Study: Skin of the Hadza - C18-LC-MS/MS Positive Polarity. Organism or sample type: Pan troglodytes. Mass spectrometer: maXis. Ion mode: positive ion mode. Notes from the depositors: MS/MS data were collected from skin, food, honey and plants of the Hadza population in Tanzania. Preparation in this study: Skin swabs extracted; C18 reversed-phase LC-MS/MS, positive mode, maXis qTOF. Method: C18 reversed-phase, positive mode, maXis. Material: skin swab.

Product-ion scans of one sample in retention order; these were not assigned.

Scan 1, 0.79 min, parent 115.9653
• 95.0417 ... 100
• 97.9677 ... 78
• 98.9519 ... 40

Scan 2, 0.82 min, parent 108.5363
• 86.9999 ... 100
• 97.0286 ... 57
• 99.0028 ... 36
• 99.0246 ... 9

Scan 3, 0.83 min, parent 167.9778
• 97.9589 ... 27
• 116.9666 ... 41
• 117.9702 ... 29
• 125.9861 ... 25
• 126.9503 ... 26
• 139.9831 ... 34
• 143.9951 ... 23
• 144.9644 ... 41
• 144.9858 ... 40
• 146.9748 ... 25
• 148.9758 ... 31
• 149.9655 ... 49
• 155.0614 ... 29
• 167.9785 ... 100

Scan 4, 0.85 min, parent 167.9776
• 84.9607 ... 46
• 116.9739 ... 16
• 117.9658 ... 19
• 125.9815 ... 14
• 126.9609 ... 13
• 139.9827 ... 31
• 144.9618 ... 21
• 144.9971 ... 37
• 145.9834 ... 11
• 147.0471 ... 15
• 148.9700 ... 13
• 149.9614 ... 16
• 150.0129 ... 19
• 167.9771 ... 100

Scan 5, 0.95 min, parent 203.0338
• 96.9635 ... 45
• 116.9829 ... 34
• 131.9781 ... 53
• 133.9704 ... 62
• 144.0032 ... 34
• 145.0022 ... 35
• 157.9736 ... 60
• 158.0061 ... 34
• 162.0053 ... 100
• 178.9588 ... 67
• 178.9813 ... 53
• 180.0154 ... 72
• 183.9939 ... 81
• 185.1175 ... 42

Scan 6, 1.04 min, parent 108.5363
• 77.9959 ... 63
• 87.0040 ... 77
• 88.0215 ... 100
• 90.9517 ... 53
• 98.0909 ... 51

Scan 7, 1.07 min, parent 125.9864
• 84.9597 ... 96
• 91.9670 ... 8
• 98.9573 ... 100
• 102.9686 ... 61
• 106.9424 ... 89
• 114.0260 ... 83
• 115.0452 ... 79

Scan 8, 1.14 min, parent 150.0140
• 88.0140 ... 71
• 108.9834 ... 41
• 121.9003 ... 4
• 122.0189 ... 20
• 128.0049 ... 53
• 132.0014 ... 17
• 146.0268 ... 100

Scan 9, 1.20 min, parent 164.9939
• 103.9822 ... 65
• 119.9744 ... 60
• 124.9888 ... 38
• 125.9866 ... 63
• 130.0242 ... 67
• 131.0783 ... 100
• 136.9494 ... 54
• 140.9815 ... 68
• 141.9738 ... 59
• 143.9922 ... 56
• 147.9677 ... 33
• 150.0184 ... 74

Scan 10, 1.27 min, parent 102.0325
• 78.9699 ... 12
• 79.0155 ... 29
• 87.9878 ... 9
• 88.0219 ... 100
• 91.0313 ... 8
• 97.0275 ... 26
• 97.1127 ... 6
• 100.0321 ... 5

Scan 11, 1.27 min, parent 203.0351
• 101.0568 ... 22
• 117.9335 ... 26
• 143.9947 ... 100
• 150.1177 ... 9
• 158.9903 ... 17
• 161.0047 ... 19
• 162.0087 ... 27
• 163.9444 ... 14
• 176.9327 ... 23
• 178.9886 ... 19
• 180.0172 ... 25
• 181.0159 ... 21
• 184.9701 ... 29
• 200.9934 ... 31

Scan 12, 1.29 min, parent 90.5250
• 79.0187 ... 75
• 80.0211 ... 27
• 82.0129 ... 33
• 88.0218 ... 100

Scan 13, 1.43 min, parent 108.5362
• 87.0003 ... 39
• 96.0068 ... 100
• 98.9868 ... 53
• 99.8710 ... 26

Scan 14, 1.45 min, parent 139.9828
• 80.9433 ... 7
• 82.0251 ... 24
• 98.9558 ... 10
• 114.0918 ... 9
• 116.9674 ... 42
• 117.9671 ... 9
• 121.9701 ... 29
• 122.0144 ... 3
• 126.9588 ... 7
• 126.9879 ... 11
• 138.0540 ... 10
• 139.9825 ... 100

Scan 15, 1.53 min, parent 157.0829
• 106.9925 ... 19
• 116.0001 ... 14
• 122.0581 ... 15
• 129.9781 ... 12
• 139.9641 ... 13
• 139.9853 ... 20
• 140.9656 ... 15
• 157.0850 ... 100

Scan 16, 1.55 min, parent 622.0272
• 168.9688 ... 21
• 229.9596 ... 28
• 242.9237 ... 27
• 269.9445 ... 24
• 270.0065 ... 34
• 329.1248 ... 23
• 421.4594 ... 21
• 478.9621 ... 25
• 504.0042 ... 22
• 519.9965 ... 22
• 529.4556 ... 22
• 543.4449 ... 25
• 551.2265 ... 22
• 622.0281 ... 100

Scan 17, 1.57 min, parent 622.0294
• 98.9371 ... 19
• 212.9126 ... 19
• 244.9451 ... 17
• 255.9314 ... 17
• 288.9253 ... 15
• 331.9585 ... 21
• 349.9603 ... 14
• 375.8433 ... 13
• 393.3329 ... 17
• 413.8167 ... 17
• 452.3056 ... 17
• 478.9793 ... 15
• 558.0199 ... 22
• 622.0334 ... 100

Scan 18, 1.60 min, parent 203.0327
• 95.0835 ... 39
• 101.0686 ... 33
• 101.9500 ... 47
• 119.9607 ... 63
• 143.9966 ... 47
• 144.9976 ... 50
• 157.9688 ... 44
• 158.9849 ... 35
• 162.0089 ... 100
• 171.1208 ... 36
• 180.0108 ... 30
• 187.0977 ... 35
• 196.9016 ... 41
• 196.9881 ... 32

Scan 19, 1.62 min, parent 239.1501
• 90.9440 ... 47
• 101.9421 ... 43
• 133.0862 ... 44
• 151.1033 ... 60
• 159.1230 ... 43
• 160.8809 ... 39
• 180.9354 ... 50
• 190.9301 ... 66
• 194.9371 ... 61
• 197.0106 ... 52
• 215.9526 ... 67
• 217.0702 ... 53
• 222.9563 ... 58
• 239.1465 ... 100

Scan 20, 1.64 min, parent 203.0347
• 105.0937 ... 38
• 137.1443 ... 58
• 143.9935 ... 100
• 144.0369 ... 51
• 144.9690 ... 47
• 145.0001 ... 37
• 156.9037 ... 45
• 167.0724 ... 38
• 181.9746 ... 62
• 182.9925 ... 39
• 184.9665 ... 49
• 186.0063 ... 47
• 186.9511 ... 53
• 187.9855 ... 56

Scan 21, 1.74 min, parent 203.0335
• 84.9621 ... 59
• 101.9541 ... 52
• 105.9351 ... 45
• 139.9996 ... 56
• 143.9796 ... 43
• 144.0011 ... 97
• 148.0179 ... 45
• 158.1189 ... 39
• 160.9717 ... 56
• 162.0127 ... 53
• 169.9760 ... 58
• 180.0166 ... 51
• 189.9880 ... 59
• 197.0106 ... 100

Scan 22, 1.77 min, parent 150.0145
• 84.9576 ... 62
• 105.9638 ... 38
• 110.0070 ... 39
• 119.0437 ... 46
• 120.9603 ... 25
• 128.0139 ... 53
• 132.0061 ... 100
• 136.9978 ... 63
• 140.9470 ... 42
• 147.0038 ... 38

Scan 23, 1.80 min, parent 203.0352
• 84.9614 ... 39
• 97.9925 ... 26
• 101.0629 ... 46
• 101.9482 ... 38
• 107.9502 ... 33
• 116.9618 ... 40
• 117.9767 ... 33
• 125.0107 ... 38
• 132.9740 ... 28
• 135.9906 ... 27
• 143.9981 ... 100
• 158.1366 ... 35
• 181.9909 ... 29
• 183.9992 ... 39

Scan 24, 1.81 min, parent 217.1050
• 125.9840 ... 30
• 131.9717 ... 47
• 136.9350 ... 26
• 143.9989 ... 47
• 168.0944 ... 34
• 173.0120 ... 33
• 179.9957 ... 35
• 189.1625 ... 27
• 194.9429 ... 32
• 194.9707 ... 41
• 195.0262 ... 35
• 208.0102 ... 29
• 208.1192 ... 47
• 217.1073 ... 100

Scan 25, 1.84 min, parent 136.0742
• 97.9885 ... 32
• 113.9857 ... 28
• 118.9613 ... 39
• 136.0709 ... 100

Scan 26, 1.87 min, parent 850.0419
• 320.9177 ... 50
• 634.0480 ... 50
• 634.2532 ... 36
• 652.2646 ... 59
• 656.9495 ... 40
• 711.7630 ... 57
• 715.7095 ... 42
• 716.9067 ... 39
• 726.3492 ... 40
• 730.2929 ... 46
• 782.3987 ... 58
• 807.9945 ... 100
• 809.0012 ... 44
• 850.0325 ... 58

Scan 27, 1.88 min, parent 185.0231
• 82.9899 ... 46
• 98.9750 ... 59
• 113.9643 ... 43
• 117.9766 ... 45
• 118.9678 ... 41
• 124.0410 ... 41
• 125.9906 ... 33
• 127.0416 ... 50
• 157.1405 ... 37
• 161.9748 ... 60
• 162.0102 ... 100
• 163.1132 ... 38
• 165.0510 ... 37
• 180.9970 ... 36

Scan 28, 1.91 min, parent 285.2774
• 157.9915 ... 43
• 175.0998 ... 28
• 203.9667 ... 29
• 215.1150 ... 47
• 226.9851 ... 29
• 227.1289 ... 49
• 243.9512 ... 38
• 246.0611 ... 53
• 257.0084 ... 38
• 263.1064 ... 53
• 263.9779 ... 51
• 267.1530 ... 50
• 269.8864 ... 32
• 285.2793 ... 100

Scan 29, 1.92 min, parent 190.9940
• 84.9668 ... 13
• 88.0457 ... 9
• 101.9884 ... 12
• 112.8740 ... 9
• 121.9702 ... 21
• 130.0852 ... 12
• 139.9827 ... 10
• 148.9805 ... 12
• 149.9662 ... 24
• 166.9814 ... 28
• 167.9768 ... 100
• 168.0300 ... 11
• 168.9774 ... 38
• 190.9938 ... 10

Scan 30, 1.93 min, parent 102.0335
• 79.0141 ... 19
• 88.0223 ... 100
• 91.0294 ... 54
• 97.0167 ... 41
• 97.0304 ... 57
